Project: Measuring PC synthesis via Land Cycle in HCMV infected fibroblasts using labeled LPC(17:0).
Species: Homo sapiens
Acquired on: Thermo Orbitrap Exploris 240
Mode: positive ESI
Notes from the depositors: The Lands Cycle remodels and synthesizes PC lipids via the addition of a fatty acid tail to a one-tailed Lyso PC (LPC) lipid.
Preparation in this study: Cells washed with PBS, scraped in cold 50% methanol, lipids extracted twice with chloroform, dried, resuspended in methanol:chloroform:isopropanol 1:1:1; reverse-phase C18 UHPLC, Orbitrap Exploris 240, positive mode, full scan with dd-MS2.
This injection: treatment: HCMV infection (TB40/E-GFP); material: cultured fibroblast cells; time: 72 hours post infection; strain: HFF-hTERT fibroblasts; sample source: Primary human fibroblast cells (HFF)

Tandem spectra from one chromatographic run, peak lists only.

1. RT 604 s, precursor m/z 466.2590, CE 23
{{223.1810, 100} / {87.0009, 96} / {262.7433, 91} / {350.8532, 81}}

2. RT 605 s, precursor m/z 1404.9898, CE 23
{{575.5035, 100} / {576.5063, 90} / {561.4886, 81} / {562.4902, 37} / {764.6142, 29} / {322.1336, 28} / {1082.6633, 27} / {639.3617, 27}}

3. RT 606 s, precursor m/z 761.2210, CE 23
{{184.0733, 100} / {299.0622, 8} / {300.0629, 6} / {506.1064, 5} / {185.0770, 4} / {301.0605, 4} / {149.0453, 3}}

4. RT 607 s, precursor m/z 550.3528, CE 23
{{126.9402, 100} / {121.1103, 89} / {482.0663, 88} / {261.1170, 88} / {132.9728, 80} / {71.9208, 72}}

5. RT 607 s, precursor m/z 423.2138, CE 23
{{423.2139, 100} / {146.9285, 2} / {358.9494, 1} / {148.0219, 1}}

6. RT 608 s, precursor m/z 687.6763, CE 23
{{338.3414, 100} / {432.0879, 48} / {350.3422, 47} / {430.0894, 41} / {687.6833, 41} / {431.0876, 39} / {325.2737, 26} / {357.0685, 24} / {321.3149, 19} / {356.0681, 17} / {319.2240, 16} / {360.0297, 16} / {429.0867, 15} / {202.0889, 14} / {433.0834, 14} / {362.0252, 14} / {358.0682, 10} / {361.0265, 10}}

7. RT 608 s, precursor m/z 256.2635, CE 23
{{256.2633, 100}}

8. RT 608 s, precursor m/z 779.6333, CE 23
{{184.0732, 100} / {779.6329, 22} / {278.8502, 3}}

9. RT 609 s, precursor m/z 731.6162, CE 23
{{731.6151, 100} / {184.0731, 2} / {474.6509, 1} / {682.6525, 1} / {242.0680, 1} / {240.2383, 1} / {449.8018, 1} / {82.0771, 1} / {272.7022, 1}}

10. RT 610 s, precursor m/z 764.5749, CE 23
{{184.0732, 100} / {102.1276, 17} / {664.4565, 4}}

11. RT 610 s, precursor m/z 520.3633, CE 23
{{61.2966, 100} / {99.1290, 96} / {398.1727, 92} / {83.0944, 90} / {203.7382, 89} / {110.6109, 87} / {76.2330, 81} / {218.6876, 80} / {104.3536, 79} / {95.6726, 77} / {58.5283, 75} / {100.3415, 75}}

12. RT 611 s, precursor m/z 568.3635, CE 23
{{483.2723, 100} / {400.1859, 98} / {477.5457, 92} / {201.7971, 83} / {394.8945, 83} / {128.8844, 81} / {175.0952, 79} / {80.9359, 78} / {219.8336, 76} / {86.0264, 72}}

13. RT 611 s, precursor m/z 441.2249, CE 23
{{441.2245, 100} / {163.0699, 1} / {228.0030, 1} / {85.8967, 1} / {115.1038, 1}}

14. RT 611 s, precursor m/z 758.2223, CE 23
{{299.0616, 100} / {429.0888, 53} / {503.1067, 51} / {184.0731, 43} / {355.0700, 37} / {415.0363, 36} / {281.0510, 33} / {359.0283, 32} / {221.0841, 17} / {239.0953, 13} / {149.0452, 10} / {225.0434, 8} / {167.0557, 7} / {341.0182, 7} / {758.2209, 6} / {563.0729, 5} / {295.1033, 4} / {475.0031, 4}}

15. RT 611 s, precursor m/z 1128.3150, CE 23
{{355.0699, 100} / {429.0887, 65} / {299.0614, 32} / {221.0846, 26} / {359.0276, 26} / {239.0950, 22} / {281.0513, 19} / {225.0428, 16} / {503.1074, 13} / {149.0451, 13} / {415.0360, 12} / {295.1038, 12} / {355.0966, 8} / {341.0190, 8} / {223.9004, 6} / {167.0557, 5} / {356.0696, 5} / {430.0880, 5}}

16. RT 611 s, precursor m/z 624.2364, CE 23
{{239.0950, 100} / {86.0602, 78} / {295.1024, 76} / {548.1349, 68} / {492.1398, 67}}

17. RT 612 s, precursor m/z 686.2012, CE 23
{{431.0865, 100} / {430.0890, 47} / {429.0893, 44} / {357.0683, 37} / {361.0262, 27} / {355.0685, 27} / {359.0295, 26} / {356.0706, 21} / {686.2026, 19} / {239.0948, 17} / {360.0292, 16} / {221.0846, 13} / {225.0427, 12} / {167.0558, 8} / {341.0165, 7} / {241.0916, 6} / {466.6898, 6} / {97.0485, 6}}

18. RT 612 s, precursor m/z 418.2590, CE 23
{{377.7639, 100} / {270.9025, 87} / {184.0127, 87} / {86.8625, 74}}

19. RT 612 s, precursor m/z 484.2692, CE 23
{{484.2745, 100} / {399.1782, 21} / {467.3571, 18} / {133.0860, 15} / {107.9665, 12} / {327.2014, 11} / {209.1176, 11} / {92.0987, 10} / {51.9788, 10} / {112.9163, 10} / {89.0597, 9} / {69.0643, 9} / {83.9679, 8} / {117.8774, 8} / {451.3420, 8} / {147.9690, 7}}

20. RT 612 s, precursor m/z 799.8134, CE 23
{{799.8127, 100} / {282.2787, 11} / {518.5439, 8} / {184.0733, 7} / {490.5092, 6} / {310.3100, 6} / {207.9980, 3} / {245.8376, 2} / {96.0838, 2} / {658.0312, 2} / {210.7714, 2} / {281.8506, 2} / {95.0103, 2} / {336.0904, 2} / {573.4247, 2} / {99.9930, 1}}

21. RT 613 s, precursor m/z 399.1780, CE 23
{{399.1776, 100} / {134.1176, 2} / {381.3561, 2} / {116.1068, 1} / {380.3514, 1}}

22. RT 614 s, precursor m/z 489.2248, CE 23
{{489.2256, 100} / {433.2509, 3} / {202.0890, 3} / {377.1907, 2} / {418.9973, 2} / {189.2245, 1} / {79.9488, 1}}

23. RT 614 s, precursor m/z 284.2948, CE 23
{{284.2946, 100}}

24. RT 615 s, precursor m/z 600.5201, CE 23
{{133.0861, 100} / {415.2529, 77} / {506.1136, 62} / {472.4179, 60} / {289.9238, 53} / {66.0247, 48}}

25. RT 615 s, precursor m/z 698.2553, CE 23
{{509.4567, 100} / {102.1276, 88} / {537.4858, 71} / {481.4254, 43} / {397.3311, 30} / {239.0950, 28} / {425.3625, 28} / {369.1226, 26} / {295.1020, 26} / {202.0657, 21} / {453.3951, 21} / {225.0437, 18} / {221.0847, 16} / {341.6618, 14} / {201.9600, 14} / {299.0611, 14} / {131.8608, 14} / {277.8438, 13}}

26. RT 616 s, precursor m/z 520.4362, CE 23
{{155.6237, 100} / {163.5719, 92} / {134.0529, 88} / {95.2670, 87} / {85.2856, 86} / {174.2733, 85} / {175.5299, 82} / {73.8638, 80} / {80.8211, 80} / {58.7945, 78} / {164.2811, 75} / {65.2106, 75} / {60.5256, 73}}

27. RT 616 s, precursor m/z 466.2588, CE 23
{{362.1133, 100} / {227.9559, 88} / {193.1832, 83} / {420.0966, 79}}

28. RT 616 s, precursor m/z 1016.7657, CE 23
{{760.5243, 100} / {717.4825, 25} / {761.5273, 5} / {164.0082, 4} / {619.5036, 4}}

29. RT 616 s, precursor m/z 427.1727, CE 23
{{427.1721, 100} / {156.8145, 3} / {155.1431, 3} / {164.0938, 3} / {411.0740, 3}}

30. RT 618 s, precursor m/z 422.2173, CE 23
{{167.8948, 100} / {355.6931, 89} / {184.1730, 88} / {314.9355, 87} / {172.9094, 87} / {298.0452, 81} / {96.1192, 79}}
